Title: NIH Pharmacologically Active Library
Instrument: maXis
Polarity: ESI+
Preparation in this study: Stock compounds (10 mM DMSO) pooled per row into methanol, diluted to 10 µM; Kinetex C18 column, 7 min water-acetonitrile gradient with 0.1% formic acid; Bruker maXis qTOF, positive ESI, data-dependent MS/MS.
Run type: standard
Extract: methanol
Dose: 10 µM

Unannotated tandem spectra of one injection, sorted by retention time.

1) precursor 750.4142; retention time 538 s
709.380 100
711.378 46
710.383 46
693.348 27
712.382 21
694.352 13
695.345 11
653.316 6
696.347 5
387.209 5

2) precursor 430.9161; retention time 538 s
429.316 100
242.138 41
311.284 35
154.091 33
172.119 33
129.998 31
158.964 29
228.943 28
275.165 28
373.186 28

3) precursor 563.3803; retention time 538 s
561.362 100
561.394 55
272.214 39
143.014 32
226.951 32
310.309 32
225.875 29
158.856 28
184.884 28
334.216 28

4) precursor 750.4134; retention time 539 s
709.379 100
711.378 65
710.380 52
712.381 27
693.349 21
694.348 9
695.347 8
631.422 6
696.343 5
653.316 5

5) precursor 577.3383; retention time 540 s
240.958 100
409.139 24
242.954 22
577.341 20
170.936 15
410.145 13
149.024 12
558.447 11
171.942 10
155.066 9

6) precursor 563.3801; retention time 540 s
563.374 100
226.950 33
430.289 21
561.398 17
561.407 16
261.196 14
232.929 14
285.229 14
121.090 13
171.986 12

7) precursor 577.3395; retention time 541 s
240.958 100
242.956 75
409.148 54
411.139 37
168.935 34
222.947 23
410.159 22
186.947 20
188.945 20
243.959 20

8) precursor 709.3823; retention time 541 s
707.459 100
537.398 47
552.345 47
684.092 43
674.950 42
690.421 40
344.197 38
707.529 36
331.141 36
198.091 34

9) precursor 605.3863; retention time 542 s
537.393 100
538.391 18
539.395 17
540.093 10
46.032 9
535.357 9
158.957 9
531.531 8
602.460 8
517.350 8

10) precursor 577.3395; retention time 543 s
240.959 100
242.955 47
168.937 45
241.960 37
409.141 36
410.148 26
411.152 23
577.340 22
243.955 20
222.950 20

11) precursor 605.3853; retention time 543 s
537.395 100
538.399 68
603.409 24
142.173 14
602.408 13
489.029 12
124.118 11
163.942 11
540.414 11
257.118 11

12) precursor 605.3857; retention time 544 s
537.392 100
538.397 55
539.399 19
603.429 14
565.706 12
220.991 10
201.072 9
537.834 9
565.247 9
602.383 9

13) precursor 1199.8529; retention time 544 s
537.393 100
538.394 31
685.437 17
686.439 10
539.391 10
687.425 3

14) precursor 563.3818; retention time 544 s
563.376 100
226.969 18
521.436 17
561.392 16
254.139 15
369.203 15
534.074 14
269.244 14
416.667 13
515.301 13

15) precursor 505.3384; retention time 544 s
505.336 100
124.085 31
248.121 31
503.317 27
319.059 25
371.240 22
163.157 21
253.067 20
410.273 20
468.797 20

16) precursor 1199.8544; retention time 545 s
537.393 100
538.397 40
685.436 13
539.397 11
686.439 5
540.396 3

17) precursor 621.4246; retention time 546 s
242.956 100
240.958 95
579.335 45
409.137 40
168.937 32
577.332 29
578.326 29
222.952 26
411.144 24
241.962 18

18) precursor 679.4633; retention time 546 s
677.445 100
537.384 77
551.324 76
538.385 59
331.659 52
676.900 49
475.799 48
539.380 45
677.478 45
327.093 42

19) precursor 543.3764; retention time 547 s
541.402 100
540.396 64
331.104 55
230.996 52
329.108 43
511.148 41
289.066 36
216.989 34
180.943 33
182.941 30

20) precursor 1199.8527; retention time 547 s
537.394 100
538.398 39
539.397 18
685.434 13
686.430 6

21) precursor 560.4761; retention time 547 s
557.668 100
104.996 92
325.300 90
558.345 83
448.723 81
414.776 79
268.177 77
372.145 75
378.868 75
558.481 73

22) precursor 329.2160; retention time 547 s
180.944 100
162.936 95
134.940 92
144.938 70
146.938 62
222.991 53
164.935 51
136.938 49
220.973 48
118.925 47

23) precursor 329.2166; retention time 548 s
162.933 100
180.944 82
134.940 68
182.941 66
208.971 45
210.970 37
108.924 36
194.929 34
144.927 34
216.977 33

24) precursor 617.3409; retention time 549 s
240.957 100
409.140 65
577.338 64
242.959 35
579.334 35
162.933 31
231.004 28
331.108 23
412.148 22
233.012 20

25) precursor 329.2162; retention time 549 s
180.947 100
162.936 89
134.943 55
164.927 51
136.931 33
218.980 33
182.942 33
184.942 32
192.940 32
172.938 29

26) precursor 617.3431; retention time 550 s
240.959 100
577.331 41
409.149 35
242.959 29
216.982 28
579.330 27
331.111 25
329.109 20
578.334 19
162.934 19

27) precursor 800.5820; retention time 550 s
544.372 100
543.371 90
329.108 75
749.366 66
544.868 60
543.871 53
751.356 50
234.954 46
509.149 41
216.982 39

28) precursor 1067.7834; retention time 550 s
553.370 100
537.393 31
555.371 25
551.404 24
554.376 14
143.018 12
538.406 11
552.401 11
329.209 10
545.370 10

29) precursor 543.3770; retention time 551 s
162.935 100
329.103 91
180.944 62
220.980 58
236.952 43
216.979 40
230.994 40
245.011 37
202.965 36
164.930 33

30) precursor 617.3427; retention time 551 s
240.958 100
180.948 50
162.935 43
164.930 42
577.335 40
216.985 37
231.002 35
409.144 31
331.108 28
578.334 27

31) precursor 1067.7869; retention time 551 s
553.370 100
554.374 53
313.179 43
555.361 26
537.399 21
551.404 16
143.016 15
538.394 14
470.963 12
544.367 12

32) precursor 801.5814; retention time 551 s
543.370 100
544.367 75
329.105 70
180.944 68
750.365 65
543.874 61
375.183 58
218.999 57
245.012 57
751.361 55

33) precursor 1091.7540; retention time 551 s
577.332 100
579.334 65
578.337 38
240.960 34
409.146 27
411.146 27
580.330 18
242.959 9
412.144 9
410.152 7

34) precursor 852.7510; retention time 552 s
143.016 100
263.220 28
537.412 27
331.223 26
181.077 25
303.313 24
158.957 24
251.156 24
270.975 24
339.201 24

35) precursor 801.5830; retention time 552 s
543.370 100
329.108 81
749.363 69
543.872 68
459.275 57
544.369 54
677.336 46
375.184 44
537.389 42
218.995 41

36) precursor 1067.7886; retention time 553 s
553.373 100
554.377 61
313.179 29
537.402 20
555.375 16
551.421 15
143.017 14
538.401 14
552.380 9
510.797 8

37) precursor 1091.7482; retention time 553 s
577.332 100
579.331 67
578.340 39
409.145 39
240.959 30
411.149 19
580.330 15
410.151 14
412.146 8
143.013 7

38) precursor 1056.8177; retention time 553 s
538.398 100
537.394 92
539.396 50
540.396 16
543.871 6
543.369 5
541.396 4
544.873 4
544.367 3

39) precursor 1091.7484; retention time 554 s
577.331 100
579.333 59
578.338 45
409.146 42
411.147 29
240.957 25
410.146 13
580.334 9
242.958 9
143.012 6

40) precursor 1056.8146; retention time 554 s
538.398 100
537.394 94
539.397 51
540.397 12
543.373 5

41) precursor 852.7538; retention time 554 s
143.015 100
329.210 42
302.225 26
537.392 24
338.234 24
328.845 22
212.198 21
453.929 20
240.938 19
808.018 19

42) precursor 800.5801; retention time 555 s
543.866 100
544.365 92
543.367 85
750.370 65
545.377 62
751.340 59
509.165 57
216.978 49
749.352 49
545.872 44

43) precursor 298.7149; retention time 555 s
216.981 100
201.010 98
162.978 80
128.985 71
188.108 65
138.985 55
144.964 52
239.029 52
217.986 51
235.000 51

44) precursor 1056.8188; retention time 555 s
538.398 100
537.393 96
539.394 64
540.397 13
543.369 4
541.402 4

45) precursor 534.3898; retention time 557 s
216.984 100
385.170 87
234.995 65
403.178 47
386.179 34
198.971 32
143.015 31
404.184 26
253.001 24
387.182 20

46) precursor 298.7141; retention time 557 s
216.983 100
144.962 89
126.951 80
110.975 62
234.996 44
162.968 36
198.974 35
146.997 34
128.986 30
253.004 29

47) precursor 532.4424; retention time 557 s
216.985 100
385.170 77
234.994 68
144.960 46
403.179 42
386.173 39
253.002 38
198.972 36
143.015 30
198.010 24

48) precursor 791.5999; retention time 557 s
534.385 100
385.175 53
450.293 43
216.983 31
450.796 29
234.993 28
535.396 20
534.887 19
403.178 19
366.705 16

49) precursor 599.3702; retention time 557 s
216.983 100
234.994 81
403.181 73
385.170 60
386.172 43
144.963 42
253.003 35
599.369 33
162.975 31
405.170 19

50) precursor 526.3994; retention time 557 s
201.004 100
219.015 87
369.192 68
182.990 54
237.030 54
203.003 48
370.202 43
405.229 42
146.998 41
214.916 41

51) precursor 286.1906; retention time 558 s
251.730 100
186.919 85
139.046 66
243.167 65
144.966 60
184.115 57
202.871 56
161.186 54
162.066 54
186.129 54

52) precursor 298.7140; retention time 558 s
216.984 100
144.964 73
234.995 61
198.973 60
126.951 55
201.007 43
158.923 35
199.981 32
162.977 31
176.932 31

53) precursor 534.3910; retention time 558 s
385.172 100
234.993 79
216.983 71
403.181 51
144.964 48
143.017 34
404.185 29
198.970 29
386.178 27
395.001 18

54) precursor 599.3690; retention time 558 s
385.172 100
216.983 74
234.993 65
599.364 56
403.184 41
386.173 39
144.961 33
217.982 25
126.951 23
162.969 21

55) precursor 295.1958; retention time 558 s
158.929 100
162.972 82
144.962 77
214.919 65
126.952 63
180.984 61
216.983 53
198.970 51
234.991 40
173.029 38

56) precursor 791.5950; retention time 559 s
450.287 100
534.383 84
385.175 66
534.887 64
450.794 35
451.286 35
234.993 33
366.194 32
451.788 25
216.983 23

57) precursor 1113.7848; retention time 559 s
599.366 100
600.370 48
385.171 48
403.178 42
601.361 31
602.371 17
404.186 14
359.161 12
386.177 11
458.851 10

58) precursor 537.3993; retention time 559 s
537.392 100
216.982 30
385.172 26
234.993 26
144.964 18
162.977 17
214.918 13
198.975 12
217.990 12
403.179 9

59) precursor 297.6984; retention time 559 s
126.951 100
144.962 63
216.986 46
162.972 34
186.924 31
140.919 23
176.938 22
234.996 21
198.973 20
86.988 17

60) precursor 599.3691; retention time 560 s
216.983 100
385.170 99
144.963 66
234.990 60
403.184 48
386.176 41
217.989 31
599.363 30
253.002 28
387.172 19

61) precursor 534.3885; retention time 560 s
385.166 100
216.984 86
234.994 78
387.163 54
144.963 46
214.911 38
250.938 29
503.728 29
197.079 28
253.007 27

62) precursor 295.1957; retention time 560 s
144.964 100
140.915 95
158.928 93
216.984 67
214.913 50
176.934 46
198.967 40
110.974 39
162.970 34
186.923 34

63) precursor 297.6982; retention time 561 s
144.961 100
140.916 85
126.950 81
234.996 79
158.928 76
162.972 65
110.976 62
170.925 46
186.920 45
232.929 44

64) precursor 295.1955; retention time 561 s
162.970 100
232.932 90
198.973 68
126.954 62
158.923 50
214.916 47
170.928 39
144.964 38
234.996 37
110.973 35

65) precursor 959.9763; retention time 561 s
385.181 100
250.941 72
696.795 69
537.387 68
232.935 58
599.360 58
262.849 56
298.139 52
198.930 49
674.728 47

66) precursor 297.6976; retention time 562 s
216.981 100
126.952 76
162.976 76
144.959 54
140.915 52
158.928 49
202.893 41
194.952 38
142.928 38
198.973 37

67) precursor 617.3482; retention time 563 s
240.954 100
409.146 66
232.957 64
577.329 63
329.111 58
273.046 57
242.949 51
537.404 51
160.935 40
331.112 40

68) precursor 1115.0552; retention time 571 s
194.033 100
196.034 47
174.044 19
197.028 18
192.012 18
174.002 18
189.081 18
112.931 17
892.010 16
204.032 15

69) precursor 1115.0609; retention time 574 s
194.035 100
196.036 99
926.543 29
134.004 25
176.003 23
558.763 21
880.043 21
110.967 19
195.033 19
704.577 19

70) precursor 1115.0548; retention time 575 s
194.033 100
196.033 86
195.037 41
896.016 33
125.116 32
59.993 23
204.009 23
956.947 23
869.905 20
945.615 20

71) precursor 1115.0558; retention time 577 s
194.035 100
196.038 42
195.024 24
195.130 22
697.841 22
834.240 19
197.031 19
1115.049 19
195.044 17
788.504 17

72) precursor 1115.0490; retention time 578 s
196.035 100
194.033 60
789.768 39
114.928 32
176.021 28
881.272 25
731.795 24
134.987 23
912.018 22
940.146 22

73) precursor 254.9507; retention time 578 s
183.913 100
234.963 62
160.903 57
157.095 55
133.910 54
177.917 52
190.941 52
198.125 50
198.938 50
104.927 46

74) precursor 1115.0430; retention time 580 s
194.037 100
196.033 71
582.847 34
136.162 34
204.020 30
808.804 30
150.994 29
148.190 29
153.009 24
184.868 24

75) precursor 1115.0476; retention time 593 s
194.032 100
196.032 40
199.096 29
195.041 29
823.623 27
935.959 25
276.216 25
885.456 25
109.981 23
813.323 21
